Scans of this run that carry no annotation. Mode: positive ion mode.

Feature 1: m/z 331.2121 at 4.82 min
95.088 100
98.898 79
113.029 83
123.011 78
135.052 67
165.070 83
171.107 91
191.100 97
213.961 90
247.104 90
259.010 67
277.219 64
278.138 86
280.266 86
313.257 62
314.667 67
329.235 81
331.210 95

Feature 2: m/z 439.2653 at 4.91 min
91.053 41
101.065 42
106.977 28
125.097 62
153.023 28
163.115 44
172.009 28
193.053 28
304.885 38
371.207 30
373.242 30
381.123 29
405.230 38
420.246 28
425.307 33
437.221 35
437.242 30
439.268 100

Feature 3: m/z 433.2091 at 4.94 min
143.084 67
144.076 98
172.945 70
215.109 85
222.121 81
233.151 74
261.074 78
309.178 67
313.144 80
321.175 67
326.105 78
381.232 70
391.236 65
407.987 100
424.696 67
430.742 87
431.176 76
431.242 70

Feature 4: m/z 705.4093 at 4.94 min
121.120 64
124.890 61
135.082 64
163.069 66
221.137 70
223.136 80
233.078 71
265.162 84
335.213 67
435.231 67
439.931 66
511.121 77
535.325 64
537.290 64
569.234 71
572.220 64
581.901 100
703.790 79

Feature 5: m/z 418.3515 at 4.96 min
95.088 45
111.081 46
181.051 50
199.167 53
209.115 46
227.119 41
229.175 45
245.047 50
262.100 41
271.146 50
347.196 100
373.192 51
393.191 42
397.127 43
397.674 44
400.236 82
415.701 45
416.332 77

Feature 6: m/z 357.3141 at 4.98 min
115.065 51
149.029 60
180.968 52
249.145 52
254.249 94
255.257 57
261.733 57
283.148 59
297.209 50
303.146 51
305.152 54
339.229 58
340.233 56
341.237 50
342.208 58
350.299 54
355.243 78
355.282 100

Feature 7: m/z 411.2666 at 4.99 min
131.046 45
177.129 32
203.177 34
207.157 42
265.124 42
317.179 55
319.053 38
323.229 32
333.993 48
343.657 32
347.133 33
363.173 35
363.260 42
364.212 35
371.157 40
373.238 46
403.254 54
409.259 100

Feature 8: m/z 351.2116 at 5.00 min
147.119 33
191.144 35
203.144 33
213.100 36
221.137 34
249.117 42
262.055 33
281.180 33
289.171 36
295.158 35
301.140 34
310.165 42
324.174 50
333.200 39
348.340 34
349.161 34
349.196 67
351.209 100

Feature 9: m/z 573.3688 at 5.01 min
123.049 86
222.118 75
223.264 81
292.204 80
309.166 78
311.189 83
313.140 75
370.269 88
403.246 85
419.231 80
460.758 97
503.407 76
515.110 93
541.359 80
555.349 76
557.322 95
571.319 100
571.392 98

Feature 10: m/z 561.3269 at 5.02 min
137.060 54
148.113 57
213.112 90
217.110 61
221.119 54
249.154 50
275.146 48
299.010 48
355.213 62
357.209 48
373.222 88
385.979 46
387.226 88
417.252 46
525.305 60
529.303 48
543.324 65
559.324 100

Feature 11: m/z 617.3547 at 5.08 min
107.084 51
119.094 64
147.087 43
152.976 48
175.135 45
225.117 44
277.183 39
324.956 49
355.188 42
409.242 58
419.100 42
425.250 42
465.241 46
494.812 55
507.290 40
584.337 41
598.332 43
617.357 100

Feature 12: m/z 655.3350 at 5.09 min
171.105 28
211.097 52
414.164 25
419.144 27
457.240 27
459.204 27
465.275 25
504.791 26
518.602 25
528.685 26
579.694 26
581.425 30
617.333 25
649.831 28
652.446 31
653.299 29
653.361 36
655.343 100

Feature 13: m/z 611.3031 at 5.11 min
130.905 9
179.110 9
195.110 8
200.861 8
203.036 9
268.263 8
283.145 9
309.072 9
323.143 10
327.105 10
365.151 9
412.009 10
415.283 11
445.193 8
450.284 10
468.354 11
608.381 10
611.301 100

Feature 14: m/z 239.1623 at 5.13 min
117.978 20
157.067 32
161.060 42
163.076 28
177.012 24
177.107 23
178.969 19
193.152 28
215.059 23
223.062 18
224.133 18
234.990 25
237.109 20
239.162 100

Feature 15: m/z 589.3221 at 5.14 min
121.039 36
125.095 52
203.104 33
227.135 35
253.058 41
295.093 32
383.218 55
385.225 32
387.213 34
397.210 60
401.217 100
415.235 62
416.240 45
427.675 40
500.233 34
553.306 68
554.309 41
571.312 75

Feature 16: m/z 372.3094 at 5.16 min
86.971 16
165.052 10
170.081 14
171.095 13
231.138 14
253.216 30
254.225 11
255.216 10
260.822 10
272.114 13
281.243 13
327.087 12
329.669 12
334.216 9
353.267 15
355.267 13
357.371 11
372.310 100

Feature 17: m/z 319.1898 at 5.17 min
100.017 49
103.053 45
126.058 43
146.054 48
181.127 45
191.065 43
197.973 52
207.008 46
233.151 50
238.091 48
272.127 50
275.196 47
280.233 43
282.269 41
300.267 49
304.197 54
310.691 63
319.192 100

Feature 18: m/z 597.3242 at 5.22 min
97.103 16
108.091 16
119.085 14
175.129 14
227.116 14
235.069 22
268.257 18
281.086 14
349.250 15
407.256 14
473.848 14
533.229 14
539.326 16
594.344 20
594.386 14
595.269 24
595.345 62
597.322 100

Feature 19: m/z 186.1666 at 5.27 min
113.966 17
123.082 18
128.106 12
141.956 10
142.117 10
163.973 16
170.151 14
179.081 21
183.154 14
186.168 100

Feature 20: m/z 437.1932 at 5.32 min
110.976 8
196.988 8
241.756 6
249.154 6
253.128 6
261.122 8
293.230 9
304.090 6
335.224 6
349.024 7
351.224 6
356.022 8
357.221 6
359.855 6
394.182 7
410.379 6
435.277 25
437.194 100

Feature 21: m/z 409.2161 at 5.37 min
80.003 13
121.094 13
145.096 13
206.997 12
212.183 14
217.075 13
237.149 13
257.044 12
301.748 13
331.731 16
358.116 16
370.200 12
374.146 14
380.948 13
399.196 14
407.188 25
407.242 42
409.221 100

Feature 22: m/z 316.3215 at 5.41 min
96.090 14
111.121 19
165.027 14
211.939 13
213.109 14
220.049 14
226.254 11
240.137 12
246.732 16
248.144 13
269.264 20
270.265 14
270.959 12
282.282 19
300.146 14
314.181 15
314.326 22
316.322 100

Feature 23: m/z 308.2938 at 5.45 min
77.913 58
87.110 42
99.082 52
156.980 46
175.114 41
189.018 49
207.143 53
222.097 55
233.121 51
237.109 42
269.268 41
278.277 40
291.192 46
293.212 42
298.133 53
301.092 55
304.107 43
308.295 100

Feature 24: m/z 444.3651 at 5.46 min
129.049 22
183.111 30
191.990 25
225.118 23
295.230 28
325.096 28
325.275 26
335.184 22
339.076 25
341.156 27
360.228 24
363.218 24
382.243 25
383.290 24
392.237 24
393.234 23
420.495 23
444.366 100

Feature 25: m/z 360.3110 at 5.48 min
132.101 11
150.112 3
151.114 3
177.161 3
178.094 3
216.923 3
248.812 3
255.232 7
255.267 3
256.239 5
257.245 3
261.755 3
266.094 3
314.198 3
315.134 3
325.243 3
334.347 3
360.312 100

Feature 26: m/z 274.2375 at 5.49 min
135.068 27
152.853 32
186.104 14
191.960 28
207.226 19
212.992 11
235.968 37
247.123 27
257.235 21
265.210 100
266.211 19
272.127 12
272.203 26
272.304 29
274.240 96

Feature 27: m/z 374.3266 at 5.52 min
102.999 22
105.034 82
144.842 24
149.059 100
150.064 22
153.018 24
201.161 21
211.129 23
221.116 23
235.118 24
243.144 26
246.157 26
255.231 39
269.268 30
309.206 21
315.118 24
330.924 25
374.327 75

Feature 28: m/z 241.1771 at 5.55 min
153.055 21
159.018 14
160.034 15
165.167 22
180.182 16
199.125 17
203.181 10
219.061 22
231.050 18
239.111 15
239.153 29
241.174 100

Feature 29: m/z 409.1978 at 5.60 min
93.073 12
224.133 12
241.991 11
250.217 11
252.878 11
286.056 11
309.146 10
311.126 10
331.786 14
335.122 13
346.192 14
349.191 11
372.816 13
379.834 12
385.139 11
407.242 12
407.275 15
409.197 100

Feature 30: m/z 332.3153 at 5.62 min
85.990 16
133.098 16
174.845 19
197.078 22
207.054 17
235.063 18
249.135 21
252.128 21
290.126 19
295.192 17
296.291 38
302.257 19
314.170 20
314.305 34
315.314 17
330.179 16
330.313 19
332.317 100

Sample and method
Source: Homo sapiens
Instrument: maXis
Run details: extract: ethanol-water (1:1); clinical group: healthy; method: electrospray ionization (positive), C18 reverse phase, maXis Impact; material: skin swab
Dataset: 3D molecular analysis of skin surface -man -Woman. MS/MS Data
